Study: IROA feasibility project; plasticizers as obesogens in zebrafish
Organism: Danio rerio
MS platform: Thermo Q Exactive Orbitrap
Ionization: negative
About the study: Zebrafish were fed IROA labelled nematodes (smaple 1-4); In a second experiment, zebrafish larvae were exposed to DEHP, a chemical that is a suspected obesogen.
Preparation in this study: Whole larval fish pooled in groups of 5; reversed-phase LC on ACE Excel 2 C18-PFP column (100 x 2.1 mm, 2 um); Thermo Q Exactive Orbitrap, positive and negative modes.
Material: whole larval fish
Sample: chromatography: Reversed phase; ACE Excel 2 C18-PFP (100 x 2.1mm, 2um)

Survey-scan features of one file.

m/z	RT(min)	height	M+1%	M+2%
374.912	4.73	2.6e4	-	-
89.010	4.75	1.5e5	-	-
144.975	4.75	3.0e4	-	-
208.917	4.75	2.8e4	-	-
219.893	4.75	2.4e4	-	-
256.902	4.78	2.1e4	-	-
89.077	4.78	4.7e4	-	-
138.965	4.79	5.1e4	-	-
229.963	4.80	2.3e4	-	-
198.894	4.82	2.9e4	-	-
89.011	4.82	1.3e5	-	-
89.075	4.83	1.6e5	-	-
302.899	4.83	2.1e4	-	-
88.899	4.83	1.5e5	-	-
100.988	4.87	8.4e4	-	-
127.015	4.89	2.5e4	-	-
198.894	4.90	2.5e4	-	-
231.978	4.91	2.1e4	-	-
89.011	4.93	1.5e5	-	-
78.958	4.93	2.2e4	-	-
308.930	4.94	2.1e4	-	-
352.931	4.95	2.0e4	-	-
178.958	4.97	2.9e4	-	-
240.910	4.97	6.9e4	-	-
246.944	4.98	3.5e4	-	-
88.901	4.99	1.2e5	-	-
89.076	4.99	8.7e4	-	-
222.947	4.99	3.2e4	-	-
238.877	4.99	2.7e4	-	-
144.945	4.99	2.2e4	-	-
130.014	5.00	2.1e4	-	-
440.885	5.01	2.1e4	-	-
112.989	5.03	2.3e4	-	-
88.899	5.03	1.6e5	-	-
308.914	5.04	2.3e4	-	-
170.020	5.04	2.9e4	-	-
219.893	5.05	2.2e4	-	-
88.899	5.07	1.4e5	-	-
89.075	5.07	1.3e5	-	-
89.077	5.08	3.3e4	-	-
88.899	5.10	7.8e4	-	-
89.075	5.11	1.3e5	-	-
111.973	5.11	3.4e4	-	-
130.014	5.12	2.4e4	-	-
310.931	5.13	2.2e4	-	-
229.963	5.14	2.1e4	-	-
219.893	5.17	2.4e4	-	-
198.894	5.18	2.2e4	-	-
136.932	5.19	2.2e4	-	-
89.077	5.19	7.5e4	-	-
308.930	5.21	2.0e4	-	-
88.965	5.22	1.7e5	-	-
88.902	5.23	8.3e4	-	-
256.902	5.25	2.1e4	-	-
208.947	5.30	3.6e4	-	-
100.988	5.31	9.1e4	-	-
92.007	5.33	7.1e4	-	-
88.901	5.33	1.3e5	-	-
160.918	5.34	2.1e4	-	-
254.089	5.35	5.5e4	-	-
320.060	5.35	1.1e5	-	-
364.051	5.35	5.4e4	-	-
298.916	5.36	4.0e4	-	-
344.083	5.36	2.7e4	-	-
382.030	5.36	2.7e4	-	-
162.989	5.37	2.2e4	-	-
208.917	5.38	2.7e4	-	-
208.048	5.38	2.9e4	-	-
100.988	5.38	8.9e4	-	-
231.978	5.39	2.7e4	-	-
148.943	5.40	2.3e4	-	-
89.074	5.41	1.7e5	-	-
88.899	5.41	1.5e5	-	-
80.974	5.41	3.1e4	-	-
78.958	5.41	2.3e4	-	-
221.941	5.41	3.6e4	-	-
198.894	5.44	2.7e4	-	-
418.904	5.45	1.2e5	-	-
88.900	5.45	1.0e5	-	-
144.945	5.45	2.2e4	-	-
134.994	5.46	1.4e5	-	-
88.899	5.48	1.4e5	-	-
219.893	5.48	2.1e4	-	-
530.879	5.48	2.5e4	-	-
238.877	5.49	2.4e4	-	-
88.901	5.52	1.2e5	-	-
530.878	5.53	2.1e4	-	-
178.958	5.54	2.8e4	-	-
308.914	5.55	2.2e4	-	-
88.902	5.56	6.9e4	-	-
146.946	5.58	5.4e4	-	-
112.989	5.58	2.0e4	-	-
169.014	5.58	3.3e4	-	-
88.901	5.61	9.6e4	-	-
89.077	5.61	7.9e4	-	-
330.923	5.61	2.1e4	-	-
180.999	5.61	2.1e4	-	-
88.966	5.62	1.7e5	-	-
89.010	5.63	1.7e5	-	-
89.075	5.64	1.4e5	-	-
